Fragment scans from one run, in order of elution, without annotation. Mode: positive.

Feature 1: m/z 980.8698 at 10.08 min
74.0971|0.02,
100.1141|0.02,
102.1284|1.00,
281.0552|0.03,
291.2231|0.02,
355.0695|0.04,
429.0894|0.03,
503.1042|0.04,
504.1073|0.07,
577.5087|0.02,
655.4905|0.07,
945.7900|0.03,
963.7258|0.38

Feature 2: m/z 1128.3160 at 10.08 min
207.0313|0.01,
221.0841|0.04,
281.0501|0.05,
295.1003|0.02,
341.0168|0.03,
355.0704|0.11,
369.1243|0.01,
415.0425|0.01,
429.0858|0.12,
489.0578|0.01,
503.1068|0.04,
577.1254|0.02,
1111.2775|0.03,
1128.3151|1.00

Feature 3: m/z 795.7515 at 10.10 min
494.4308|0.16,
495.4423|0.42,
496.4445|0.71,
521.4565|0.50,
522.4605|1.00,
523.4736|0.22,
524.4749|0.42,
549.4874|0.19,
550.4908|0.44,
551.5035|0.11,
552.5070|0.27,
577.5184|0.17,
578.5226|0.50,
606.5507|0.13

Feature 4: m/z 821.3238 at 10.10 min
521.4563|0.34,
522.4601|0.35,
523.4728|0.93,
524.4761|0.90,
547.4729|0.96,
548.4765|1.00,
549.4877|0.26,
550.4904|0.27,
575.5036|0.72,
576.5083|0.87,
577.5190|0.10,
578.5218|0.12,
603.5311|0.12,
604.5394|0.15

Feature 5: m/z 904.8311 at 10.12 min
60.0838|0.01,
74.0995|0.02,
102.1291|0.39,
577.5117|0.01,
599.4969|0.01,
600.4916|0.01,
624.4936|0.01,
887.7030|0.01,
901.8527|0.01,
904.8270|1.00

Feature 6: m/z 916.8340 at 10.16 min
88.1135|0.26,
264.2698|0.01,
601.5130|0.01,
603.5335|0.08,
605.5462|0.11,
612.6061|0.01,
615.4971|0.01,
899.7612|0.03,
913.8955|0.01,
916.8260|1.00

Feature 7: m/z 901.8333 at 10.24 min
576.5057|0.10,
577.5095|0.12,
599.4990|0.14,
600.5045|0.43,
601.5104|0.85,
602.5167|1.00,
603.5250|0.88,
604.5299|0.79,
605.5389|0.28,
606.5425|0.21,
627.5258|0.14,
628.5305|0.15,
866.7559|0.12,
884.7676|0.92

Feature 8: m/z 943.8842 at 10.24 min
88.1139|1.00,
89.1158|0.10,
100.1142|0.03,
602.5173|0.03

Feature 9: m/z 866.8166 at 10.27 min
88.1138|0.44,
551.4996|0.01,
579.5329|0.02,
584.4686|0.01,
586.4880|0.01,
610.4867|0.01,
624.5040|0.01,
866.8076|1.00

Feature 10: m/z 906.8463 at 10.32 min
74.0991|0.02,
88.1148|0.01,
102.1290|0.28,
589.5255|0.01,
599.5020|0.01,
601.4964|0.01,
602.5215|0.01,
605.5532|0.01,
624.4993|0.01,
649.4953|0.01,
889.7527|0.01,
889.7990|0.01,
903.9311|0.03,
906.8426|1.00

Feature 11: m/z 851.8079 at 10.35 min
549.4826|0.06,
550.4893|0.15,
551.4927|0.32,
552.5031|0.47,
553.5101|0.44,
554.5118|0.41,
575.5048|0.08,
576.5065|0.48,
577.5094|1.00,
578.5141|0.98,
579.5247|0.16,
580.5287|0.13,
606.5430|0.08,
834.7505|0.05

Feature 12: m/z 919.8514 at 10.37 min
88.1134|0.07,
612.8846|0.03,
613.8900|0.45,
614.8947|1.00,
615.8975|0.34,
616.9041|0.01,
919.8483|0.35

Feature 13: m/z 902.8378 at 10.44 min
578.5220|0.17,
579.5257|0.17,
599.5032|0.11,
600.5067|0.35,
601.5131|0.61,
602.5216|0.80,
603.5262|1.00,
604.5374|0.76,
605.5411|0.79,
606.5530|0.11,
607.5570|0.12,
628.5378|0.17,
629.5421|0.24,
885.7815|0.67

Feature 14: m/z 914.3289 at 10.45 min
592.5388|0.10,
593.5315|0.04,
601.5190|0.05,
609.8654|0.24,
610.8737|0.35,
611.8788|0.22,
612.8832|0.11,
613.8918|0.05,
615.5230|0.04,
617.5607|0.03,
895.8427|0.05,
895.8717|0.15,
896.8773|0.05,
914.3262|1.00

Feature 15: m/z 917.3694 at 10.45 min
611.8774|0.10,
612.8857|1.00,
613.8912|0.57,
614.8963|0.06

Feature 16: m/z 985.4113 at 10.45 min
60.0849|0.02,
88.1151|0.09,
102.1281|1.00,
103.1307|0.08,
589.5343|0.03,
592.5281|0.04,
985.4103|0.63

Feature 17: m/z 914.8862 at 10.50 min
587.5013|0.04,
589.5192|0.11,
591.5361|0.10,
599.5034|0.06,
601.5174|0.69,
603.5363|0.11,
615.5341|1.00,
617.5493|0.78,
627.5356|0.15,
629.5496|0.09,
634.6473|0.05,
879.7765|0.04,
896.8763|0.04,
897.7888|0.29

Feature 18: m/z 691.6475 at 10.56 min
135.1183|0.02,
147.1171|0.03,
161.1328|0.03,
175.1491|0.02,
203.1805|0.01,
215.1805|0.01,
233.2275|0.01,
243.2111|0.02,
244.2153|0.01,
257.2254|0.01,
287.2752|0.01,
369.3528|0.76,
370.3570|1.00,
674.5968|0.02

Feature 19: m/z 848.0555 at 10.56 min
548.4809|0.78,
548.4972|0.59,
549.4810|0.98,
550.4799|0.59,
550.5022|0.20,
552.5009|0.59,
573.5113|0.20,
574.5038|0.40,
575.4988|0.40,
576.5286|1.00,
760.5838|0.92

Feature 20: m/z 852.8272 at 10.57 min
523.4753|0.02,
549.4852|0.02,
550.4879|0.07,
551.5004|0.25,
552.5080|0.52,
553.5111|0.52,
577.5219|0.24,
578.5231|0.85,
579.5266|1.00,
580.5380|0.04,
581.5415|0.05,
606.5479|0.02,
607.5612|0.05,
835.7648|0.03

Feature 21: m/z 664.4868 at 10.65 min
102.1264|0.03,
149.1326|0.05,
161.1338|0.03,
367.3338|0.07,
369.3509|1.00,
496.2688|0.04,
552.3173|0.05,
577.4343|0.06,
608.3638|0.03,
608.3986|0.07,
608.4220|0.03,
629.5406|0.11,
647.4397|0.03,
647.5880|0.07

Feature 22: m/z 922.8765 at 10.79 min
88.1136|0.13,
575.4910|0.01,
577.5166|0.03,
578.5228|0.03,
579.5285|0.01,
580.5369|0.01,
601.5106|0.01,
606.5507|0.02,
623.5112|0.01,
625.5200|0.02,
862.7995|0.01,
905.7560|0.01,
905.7762|0.01,
922.8738|1.00

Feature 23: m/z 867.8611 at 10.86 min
253.2529|0.03,
254.2565|0.01,
566.5224|0.02,
578.6891|0.02,
579.5327|0.73,
580.5362|1.00,
594.5536|0.02,
865.0465|0.02

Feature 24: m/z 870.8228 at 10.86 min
254.2564|0.01,
573.4824|0.01,
579.5350|0.03,
580.5389|0.14,
581.5401|0.33,
582.5442|0.45,
583.5472|0.27,
599.5035|0.01,
867.8214|0.01,
870.8290|1.00

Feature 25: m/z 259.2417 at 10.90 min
54.9898|0.08,
91.0554|0.10,
98.9727|0.06,
98.9805|0.33,
102.1265|0.14,
147.1137|0.04,
147.1209|0.12,
158.0027|0.04,
158.0150|0.13,
158.0311|0.13,
218.0638|0.05,
259.2405|1.00

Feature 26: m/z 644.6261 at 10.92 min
148.1206|0.03,
149.1314|0.03,
161.1311|0.03,
162.1378|0.04,
189.1643|0.04,
234.2260|0.03,
244.2139|0.03,
245.2185|0.03,
258.2293|0.03,
260.2442|0.03,
369.3509|0.39,
370.3562|1.00,
371.3591|0.81,
459.2744|0.06

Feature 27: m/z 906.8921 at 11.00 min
265.2535|0.02,
267.2689|0.02,
341.3063|0.02,
549.4879|0.04,
577.5190|0.31,
579.5349|0.06,
603.6180|0.01,
605.5485|1.00,
607.5638|0.77,
633.5811|0.35,
635.5980|0.02,
661.6138|0.03,
889.8204|0.04,
903.9481|0.02

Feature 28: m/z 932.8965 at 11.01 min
265.2533|0.02,
549.4890|0.01,
575.5036|0.19,
577.5189|0.13,
603.5338|0.69,
605.5500|0.29,
607.5649|0.02,
631.5658|0.43,
633.5801|1.00,
635.5973|0.26,
659.5969|0.30,
661.6133|0.04,
915.8363|0.07,
929.8815|0.02

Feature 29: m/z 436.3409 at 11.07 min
88.1146|0.33,
102.1290|0.12,
149.0250|0.67,
252.1742|0.07,
279.1559|0.04,
316.0079|0.04,
375.9924|0.18,
391.2772|0.08,
391.2931|0.50,
419.3181|0.19,
436.3390|1.00

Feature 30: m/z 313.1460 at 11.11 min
65.0412|0.06,
80.9500|0.04,
91.0563|0.66,
105.0269|0.03,
149.0225|1.00,
205.0878|0.14,
269.0329|0.18,
313.1464|0.27

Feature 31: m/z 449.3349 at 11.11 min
59.0623|0.59,
84.0853|0.04,
102.1257|0.06,
449.3353|1.00

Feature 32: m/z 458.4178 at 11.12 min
88.1137|1.00,
102.1204|0.02,
102.1368|0.04,
132.1357|0.05,
180.9806|0.08,
399.2260|0.16,
441.3645|0.13

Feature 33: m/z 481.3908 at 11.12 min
88.1127|1.00,
89.1130|0.11,
89.1219|0.09,
102.1268|0.19

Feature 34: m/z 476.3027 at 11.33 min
88.1137|0.11,
89.0613|0.05,
133.0800|0.10,
133.0902|0.11,
147.0655|0.08,
177.1132|0.14,
221.0809|0.10,
310.1467|0.09,
393.1911|0.07,
393.2471|0.14,
459.2584|0.16,
459.2789|0.29,
476.3039|1.00

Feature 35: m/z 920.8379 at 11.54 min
201.1641|0.01,
257.2262|0.02,
367.3370|0.03,
369.3556|0.06,
487.4445|0.01,
535.4555|0.02,
575.5006|0.01,
577.5178|0.01,
621.5769|0.01,
623.5746|0.97,
647.5704|0.24,
649.5735|0.01,
903.8265|0.02,
920.8358|1.00

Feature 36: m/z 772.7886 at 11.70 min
97.1030|0.02,
111.1172|0.02,
184.0732|0.04,
279.2337|0.05,
298.2734|0.04,
419.3856|0.02,
475.5227|0.34,
492.5512|0.07,
503.4781|0.02,
571.6179|0.04,
643.6312|0.05,
671.5844|0.02,
755.7624|0.74,
772.7892|1.00

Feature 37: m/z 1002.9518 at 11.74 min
547.4700|0.01,
575.5057|0.04,
577.5204|0.05,
578.5194|0.02,
603.5320|0.08,
605.5493|0.02,
701.6445|0.05,
703.6598|0.14,
705.6743|0.10,
729.6772|0.10,
731.6847|0.02,
757.7103|0.02,
999.7346|0.01,
1002.9417|1.00

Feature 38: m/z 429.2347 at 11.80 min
88.1140|0.27,
102.1300|0.45,
103.1313|0.24,
149.0954|0.26,
163.1102|0.21,
165.0923|1.00,
219.1387|0.39,
233.1512|0.19,
345.2781|0.17,
368.9815|0.19,
369.1351|0.14,
371.1567|0.15,
384.9919|0.26,
401.3418|0.26

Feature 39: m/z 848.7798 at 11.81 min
339.2845|0.01,
547.4719|0.01,
549.4871|0.25,
550.4865|0.02,
551.5037|0.17,
575.5034|0.37,
576.5153|0.01,
577.5202|0.13,
603.5308|0.07,
603.5643|0.01,
761.5967|0.02,
813.7324|0.01,
831.7260|0.02,
848.7695|1.00

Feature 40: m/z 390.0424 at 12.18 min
88.1131|0.20,
107.9671|0.22,
264.0186|0.28,
276.8971|1.00,
284.9085|0.14,
294.9137|0.59,
304.9733|0.15,
312.9280|0.30,
329.8662|0.47,
329.9067|0.52,
329.9601|0.52,
329.9939|0.16,
346.0205|0.61,
348.9891|0.16

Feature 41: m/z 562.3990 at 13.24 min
88.1129|0.25,
102.1281|0.02,
504.2064|0.01,
545.3598|0.02,
562.4002|1.00

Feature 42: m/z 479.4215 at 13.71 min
88.1135|1.00,
89.1167|0.23,
413.2672|0.01

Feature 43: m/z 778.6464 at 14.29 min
116.1439|0.04,
193.0181|0.04,
209.0131|0.02,
221.0485|0.18,
237.0425|0.04,
461.2937|0.07,
473.3302|0.29,
489.3218|0.03,
491.3416|0.03,
713.5782|0.04,
725.6139|0.11,
743.6215|1.00,
761.6324|0.13,
778.6565|0.80

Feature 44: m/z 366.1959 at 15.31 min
88.1133|0.39,
102.1320|0.02,
201.0461|0.13,
223.1090|0.04,
261.9895|0.03,
263.0160|0.05,
279.0932|1.00,
283.1848|0.02,
305.9446|0.04,
314.9240|0.01,
324.1833|0.01,
331.2483|0.02,
331.9556|0.02,
366.1976|0.26

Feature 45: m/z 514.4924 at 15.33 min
88.1133|0.77,
102.1266|0.13,
301.1482|0.07,
328.2057|0.06,
371.1518|0.07,
413.2680|1.00,
427.2927|0.08,
454.1361|0.06,
454.2354|0.10,
456.3441|0.11,
478.8907|0.06,
497.2023|0.06,
497.3470|0.06,
497.4478|0.07

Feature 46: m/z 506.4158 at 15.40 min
74.0985|0.02,
88.1132|0.21,
102.1268|0.04,
116.1440|1.00,
506.4159|0.33

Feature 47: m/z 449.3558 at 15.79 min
59.0630|1.00,
88.1117|0.01,
102.1266|0.02,
366.2177|0.01

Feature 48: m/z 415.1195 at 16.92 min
88.1130|1.00,
89.1174|0.38,
234.9061|0.16,
245.0219|0.16,
294.8637|0.37,
295.1906|0.21,
327.0341|0.18,
354.9384|0.15,
354.9999|0.23,
357.1499|0.21,
371.0442|0.35,
379.9198|0.77,
396.9455|0.16,
397.9194|0.24

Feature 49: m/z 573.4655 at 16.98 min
59.0629|0.19,
88.1131|0.02,
102.1317|0.01,
253.9828|0.01,
453.1805|0.02,
455.2132|0.05,
513.1805|0.03,
522.2892|0.03,
538.3238|0.02,
573.4638|1.00

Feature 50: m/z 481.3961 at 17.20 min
88.1137|0.56,
89.1173|0.33,
90.1197|0.04,
102.1263|0.04,
257.0050|0.11,
373.9716|0.07,
394.2061|0.03,
413.2644|0.42,
421.2412|0.04,
481.3976|1.00

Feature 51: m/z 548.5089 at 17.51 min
88.1132|0.03,
102.1297|0.05,
107.0493|0.20,
149.0595|0.42,
163.1113|0.05,
167.0690|0.21,
205.1245|0.03,
317.1013|0.05,
419.3530|0.90,
475.4131|1.00,
489.2511|0.09,
513.4157|0.03,
531.4760|0.14,
548.5027|0.76

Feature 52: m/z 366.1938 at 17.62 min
88.1136|0.41,
201.0453|0.14,
223.1067|0.03,
262.0004|0.01,
263.0186|0.05,
279.0934|1.00,
296.9134|0.01,
303.9140|0.01,
305.9399|0.04,
306.1664|0.01,
314.9265|0.03,
331.2426|0.01,
331.9519|0.01,
366.1983|0.27

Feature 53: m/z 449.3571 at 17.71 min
59.0635|1.00,
88.1113|0.02,
102.1302|0.01,
348.2082|0.01,
366.2129|0.02,
389.0297|0.01

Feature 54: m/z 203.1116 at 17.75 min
60.0459|0.08,
82.9991|0.98,
101.0099|0.68,
101.9491|0.24,
102.1304|0.06,
102.9558|0.15,
120.9917|0.20,
125.0239|0.06,
142.9736|0.10,
143.0174|0.17,
143.0572|1.00,
161.0808|0.07,
161.9637|0.17,
173.1057|0.10

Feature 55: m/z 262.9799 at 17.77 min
82.9986|0.06,
101.0101|0.08,
101.9512|0.06,
104.9933|0.38,
142.9802|0.06,
143.0172|0.06,
143.0544|0.12,
162.0072|0.04,
180.9779|0.10,
181.0159|0.04,
203.0757|0.12,
203.1106|0.13,
244.9308|0.06,
262.9824|1.00

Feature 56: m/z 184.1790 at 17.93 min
58.0709|0.03,
82.9997|0.25,
84.0834|0.20,
88.1168|0.10,
101.0088|0.11,
101.1080|0.62,
124.0247|0.14,
125.1150|0.05,
127.0887|0.09,
142.0629|0.05,
142.9382|0.04,
143.0542|0.04,
143.0595|0.11,
184.1805|1.00

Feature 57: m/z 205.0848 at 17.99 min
84.9977|1.00,
85.0778|0.14,
103.0072|0.90,
118.0893|0.47,
127.9592|0.28,
145.0550|0.43,
145.9279|0.12,
160.9486|0.50,
169.9667|0.32,
170.9718|0.45,
175.1245|0.26,
186.9927|0.34,
187.9880|0.27,
202.9638|0.21

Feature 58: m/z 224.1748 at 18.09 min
84.0829|0.11,
93.0724|0.10,
122.0740|0.14,
123.0586|0.16,
140.0820|0.11,
141.1009|0.09,
150.0273|0.09,
164.1185|0.17,
165.0531|0.22,
165.1033|0.14,
182.0895|0.12,
182.1293|0.29,
196.1398|0.10,
224.1755|1.00

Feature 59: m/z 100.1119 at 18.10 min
53.0475|0.04,
55.0579|0.77,
58.0675|0.01,
59.0652|0.15,
83.0872|0.67,
100.1151|1.00

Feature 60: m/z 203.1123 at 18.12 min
61.9295|0.04,
82.9991|1.00,
101.0099|0.69,
115.9674|0.03,
119.0179|0.03,
125.0263|0.09,
128.9523|0.28,
143.0165|0.15,
143.0368|0.15,
143.0564|0.88,
203.1155|0.46

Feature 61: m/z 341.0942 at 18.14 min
152.0619|0.10,
158.9047|0.10,
158.9214|0.09,
158.9925|0.02,
165.0693|0.06,
210.8697|0.06,
214.9571|0.03,
218.9646|0.09,
220.9176|0.03,
229.0415|0.07,
280.9972|0.02,
282.9762|0.02,
305.0695|0.03,
341.0905|1.00

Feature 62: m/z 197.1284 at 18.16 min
113.0357|0.59,
113.0725|0.13,
114.9442|0.06,
136.9210|0.13,
137.1091|0.06,
137.9021|0.07,
138.0577|0.06,
152.9273|0.28,
154.9721|0.10,
155.0822|0.58,
155.1163|0.34,
155.9840|0.10,
179.0671|0.10,
197.1270|1.00

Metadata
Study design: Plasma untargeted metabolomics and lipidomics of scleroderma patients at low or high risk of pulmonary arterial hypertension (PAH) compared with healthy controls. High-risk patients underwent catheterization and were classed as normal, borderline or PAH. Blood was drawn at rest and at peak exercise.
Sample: run type: pooled QC; method: reversed-phase LC-MS, positive mode, QTOF
Data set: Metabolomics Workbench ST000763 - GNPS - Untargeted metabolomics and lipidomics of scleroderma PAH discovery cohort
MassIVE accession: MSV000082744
